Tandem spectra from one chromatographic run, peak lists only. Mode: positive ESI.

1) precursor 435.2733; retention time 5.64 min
435.2736   100
433.2574   22
433.2241   11
249.1482   2
417.2628   2
389.2338   2
207.0993   1
419.2434   1
432.2448   1
415.2441   1
317.1745   1
161.0966   1
418.2646   1
107.0864   1
163.1131   1
151.1125   1
333.2016   1
418.2287   1
125.0968   1
123.0819   1
390.2336   1

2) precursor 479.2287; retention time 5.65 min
479.2279   100
477.2831   68
477.2481   49
476.2690   16
149.0967   9
125.0974   7
191.1057   7
99.0435   7
153.0910   7
193.1217   6
127.0761   6
123.0428   6
265.1443   6
249.1477   5
461.2557   5
151.1107   5
167.1038   5
419.2360   5
135.0822   5
161.0961   5
123.0815   5
159.1173   5

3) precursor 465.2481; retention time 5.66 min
463.2674   100
465.2500   78
249.1109   23
462.2590   9
305.1396   9
165.0910   8
125.0970   7
250.1126   6
147.1170   6
265.1425   6
405.2303   5
133.1015   5
97.1024   5
109.1017   5
225.1106   5
421.2610   5
447.2714   4
137.0952   4
351.1777   4
121.0631   4
347.1836   4
163.0775   4

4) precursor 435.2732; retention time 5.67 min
435.2735   100
433.2573   20
433.2245   9
249.1470   3
417.2625   2
389.2300   1
233.1160   1
419.2406   1
432.2557   1
333.2057   1
211.0936   1
335.1867   1
415.2501   1
124.0864   1
133.1027   1
125.0981   1
417.2267   1
135.0811   1
207.1012   1
141.0890   1
191.1046   1
418.2642   1

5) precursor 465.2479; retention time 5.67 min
463.2677   100
465.2503   61
249.1099   11
462.2546   8
405.2222   8
305.1367   7
163.1125   7
125.0964   5
149.0955   5
265.1410   5
419.2467   5
153.0921   5
251.1261   5
147.1176   5
93.0713   4
363.2127   4
135.0805   4
449.2519   4
335.1846   4
447.2370   4
361.2364   4
139.1132   4

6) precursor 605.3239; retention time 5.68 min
605.3310   100
603.3521   67
227.1284   50
125.0964   28
245.1394   25
213.1131   21
171.1033   19
401.2219   17
189.1129   13
383.2082   12
153.0922   12
602.3578   11
139.0766   11
231.1237   11
167.0699   11
123.0801   11
151.0757   10
157.0862   10
177.0928   9
587.3008   8
137.0594   8
363.1792   8

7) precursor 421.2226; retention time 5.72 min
419.2417   100
421.2226   21
233.1157   16
211.0949   10
418.2315   5
363.2140   4
149.0963   4
251.1255   3
123.0800   3
119.0853   2
153.0909   2
234.1157   2
133.1015   2

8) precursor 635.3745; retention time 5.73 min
635.3779   100
633.3611   84
632.3619   15
227.1283   15
519.2947   8
409.2182   7
251.1294   7
309.1696   7
349.1984   7
419.2399   6
151.0755   6
435.2305   5
249.1493   5
517.2761   5
351.2125   5
575.3206   5
125.0978   5
191.1059   5
335.1823   5
393.2285   5
189.1126   4
437.2134   4

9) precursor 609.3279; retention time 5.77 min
609.3255   100
607.3456   94
607.3185   79
606.3704   23
606.3333   21
227.1274   17
171.1040   14
423.2048   13
153.0925   13
437.2163   11
125.0958   10
245.1404   10
125.0606   9
228.1314   9
157.0856   9
267.1224   8
351.1800   8
293.2112   8
409.2204   8
335.1822   7
251.1267   7
189.1165   7

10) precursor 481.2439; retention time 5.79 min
479.2650   100
481.2431   84
479.2938   79
478.2854   23
137.0955   12
237.1102   12
211.0949   12
151.1122   12
293.1355   12
153.0901   11
133.1025   11
125.0952   10
179.1059   9
461.2528   9
165.0909   9
135.0808   9
175.1128   9
137.0610   9
191.1084   8
435.2382   8
279.1571   8
99.0456   8

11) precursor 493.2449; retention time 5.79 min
493.2438   100
249.1103   50
491.2969   28
305.1375   28
491.2647   28
306.1399   6
125.0959   6
250.1158   6
490.2879   5
163.1119   4
267.1217   4
245.1378   4
165.0930   3
209.1165   3
135.0810   3
249.1478   3
171.1022   3
227.1270   3
93.0703   3
155.1054   3
133.1017   2
149.0965   2

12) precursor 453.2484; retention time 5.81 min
453.2483   100
451.2690   99
209.1159   22
265.1425   16
450.2549   13
267.1202   10
125.0959   10
433.2566   10
163.1111   10
171.1038   8
450.2911   7
211.0954   6
245.1397   6
135.1189   5
123.0803   5
335.1837   5
195.1006   4
105.0702   4
119.0859   4
149.0984   4
153.0905   4
393.2269   4

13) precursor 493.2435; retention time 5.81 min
493.2425   100
249.1104   54
491.2640   41
491.2969   37
305.1375   24
250.1163   8
490.2832   7
125.0967   7
267.1195   6
245.1397   5
490.2510   5
163.1117   5
149.0960   4
306.1415   4
135.0815   4
171.1023   4
165.0915   4
107.0870   3
249.1484   3
153.0901   3
475.2656   3
133.1014   3

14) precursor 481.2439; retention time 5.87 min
481.2431   100
479.2637   91
479.2950   69
478.2839   20
149.0962   17
478.2561   16
437.2151   13
153.0914   11
161.0960   11
157.0997   10
121.1013   10
125.0975   10
165.1270   9
461.2567   9
135.1156   9
267.1227   9
105.0711   9
95.0874   9
193.1222   9
211.0946   9
263.0858   8
135.0789   8

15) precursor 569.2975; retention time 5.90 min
569.2965   100
566.3755   45
567.3181   23
567.3721   20
381.1897   14
227.1287   9
409.2226   7
251.1268   7
395.2054   7
125.0962   6
171.1027   5
153.0927   4
245.1388   4
189.1131   4
409.1852   4
107.0865   4
211.0939   3
149.0964   3
123.0813   3
382.1933   3
213.1127   3
423.2024   3

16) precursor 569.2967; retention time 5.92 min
566.3753   100
569.2968   93
567.3143   44
567.3625   42
381.1904   22
227.1287   19
251.1261   15
245.1409   14
125.0981   12
211.0943   9
409.2187   8
123.0814   7
193.1221   6
351.1793   6
135.0800   6
149.0968   6
167.1061   6
171.1019   6
147.1165   6
175.1111   6
565.3703   6
153.0901   6

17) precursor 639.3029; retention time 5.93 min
639.3024   100
637.3612   23
437.2157   13
451.1962   13
636.3790   12
227.1299   7
211.0955   7
225.0735   7
433.1847   5
438.2217   4
125.0975   4
453.2094   4
423.2021   4
595.3130   3
171.1059   3
467.2329   3
409.2190   3
139.0758   3
452.2010   3
453.2482   3
119.0868   2
207.1013   2

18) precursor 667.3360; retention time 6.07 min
667.3365   100
665.3539   38
665.3813   36
664.4094   17
664.3483   11
227.1289   10
479.2265   9
125.0964   6
184.0742   5
493.2464   5
163.1106   5
664.2949   4
211.0955   4
181.1229   4
153.0912   4
249.1498   4
209.1160   4
437.2192   4
133.1017   4
183.1019   4
151.0757   4
349.2004   4

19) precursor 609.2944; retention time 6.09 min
609.2932   100
607.3453   53
607.3796   42
606.3398   22
227.1291   15
421.1870   12
437.2182   9
211.0961   8
423.2021   7
125.0963   7
195.0637   7
265.1411   6
593.3374   6
165.0918   5
427.2318   5
539.2824   5
351.1751   5
207.1007   5
193.1230   5
135.1187   5
309.1764   5
439.2375   5

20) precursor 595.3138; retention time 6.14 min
595.3135   100
593.3335   37
209.0791   19
407.2063   13
409.2224   9
592.3547   9
435.2015   8
592.3206   7
377.1949   6
435.2313   5
227.1287   4
125.0966   3
408.2070   3
123.0807   3
410.2270   3
379.2117   3
211.0935   3
335.1826   3
351.1786   2
210.0837   2
267.1576   2
165.0916   2

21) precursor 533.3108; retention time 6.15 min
533.3117   100
531.2964   51
531.3575   19
417.2255   8
249.1481   7
191.1047   7
475.2705   6
291.1584   5
391.2098   5
333.2066   5
245.1386   5
277.1782   4
377.1956   4
435.2722   4
227.1272   4
125.0960   4
333.1720   4
163.0736   4
251.1312   4
133.1004   4
347.1850   4
418.2266   4

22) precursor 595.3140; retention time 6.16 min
595.3156   100
593.3337   56
209.0790   21
592.3530   16
407.2079   14
409.2192   12
377.1956   10
435.1974   8
125.0965   7
227.1293   6
351.1795   6
153.0907   5
191.1066   5
123.0818   4
435.2350   4
211.0952   4
151.0748   4
477.2446   4
193.1207   4
335.1817   3
151.1130   3
379.2118   3

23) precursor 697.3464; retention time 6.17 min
697.3457   100
695.3657   28
509.2386   15
227.1280   10
437.2181   9
694.4192   9
694.3703   9
211.0951   5
283.1152   5
510.2411   4
125.0960   4
245.1390   4
171.1026   3
135.0811   3
379.2065   3
679.3918   3
184.0731   3
213.1127   3
191.1051   3
397.2233   3
153.0910   3
223.1284   3

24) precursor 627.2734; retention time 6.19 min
627.2737   100
439.1667   67
227.1293   65
213.1130   41
457.1793   39
453.1830   37
625.3272   30
624.0375   19
245.0712   16
263.0806   15
440.1691   14
171.1025   14
471.1933   13
125.0967   12
227.0604   11
624.3489   10
454.1867   10
401.1521   9
301.0966   9
228.1321   9
458.1844   8
287.0812   7

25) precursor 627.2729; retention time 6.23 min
624.3115   100
625.3215   43
227.1283   21
627.2733   17
624.0363   14
436.2071   10
439.1653   10
438.2208   9
435.2047   7
125.0975   7
437.2133   7
623.3108   7
209.0795   6
439.2304   6
213.1121   6
171.1036   6
453.1832   6
263.0809   6
209.1174   5
211.0931   5
457.1731   5
245.1378   4

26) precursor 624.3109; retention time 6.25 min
622.0328   100
624.3112   15
540.0097   11
435.2018   8
437.2167   7
209.0794   6
477.9925   4
558.0209   3
475.9970   2
393.9719   2
621.3679   2
211.0943   2

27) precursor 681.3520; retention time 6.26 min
681.3506   100
679.3397   59
493.2472   14
678.4255   12
678.3721   11
227.1296   9
437.2168   8
184.0735   8
211.0968   6
267.1236   6
125.0962   5
494.2492   5
249.1118   4
223.1340   3
251.1270   3
147.1165   3
438.2186   3
137.0974   3
491.2378   3
495.2099   3
495.2546   3
135.0820   3

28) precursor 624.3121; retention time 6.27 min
622.0327   100
540.0094   11
624.3125   8
435.2018   4
477.9926   4
558.0203   4
209.0802   3
437.2171   3
393.9725   3
475.9989   3
455.9908   2
621.3675   2

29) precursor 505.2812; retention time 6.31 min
317.1743   100
503.3001   72
505.2811   57
318.1775   21
149.0980   4
319.1853   4
125.0964   4
135.0812   4
502.2925   4
145.1009   3
133.1009   3
119.0858   3
167.1071   3
107.0866   3
135.1175   3
291.1611   2
333.2091   2
187.1482   2
187.1111   2
211.0934   2
147.1173   2
123.0811   2

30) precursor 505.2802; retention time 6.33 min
317.1738   100
503.3011   90
505.2795   67
318.1768   18
502.2845   9
125.0963   8
319.1903   8
333.2081   7
149.0960   7
163.1119   5
135.0807   5
147.1188   5
153.0908   4
107.0858   4
487.3022   4
335.1822   4
363.2195   4
191.1059   3
167.1050   3
211.0935   3
123.0818   3
193.1236   3

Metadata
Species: Homo sapiens
Instrument: maXis
Preparation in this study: C18 reversed-phase UPLC coupled to Bruker Daltonics maXis Impact QTOF mass spectrometer.
Study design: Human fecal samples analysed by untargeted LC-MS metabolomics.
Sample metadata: material: feces; method: C18 reversed-phase UPLC, Bruker maXis Impact QTOF
Dataset: ONR - Human- QTOF
Keywords: human, fecal
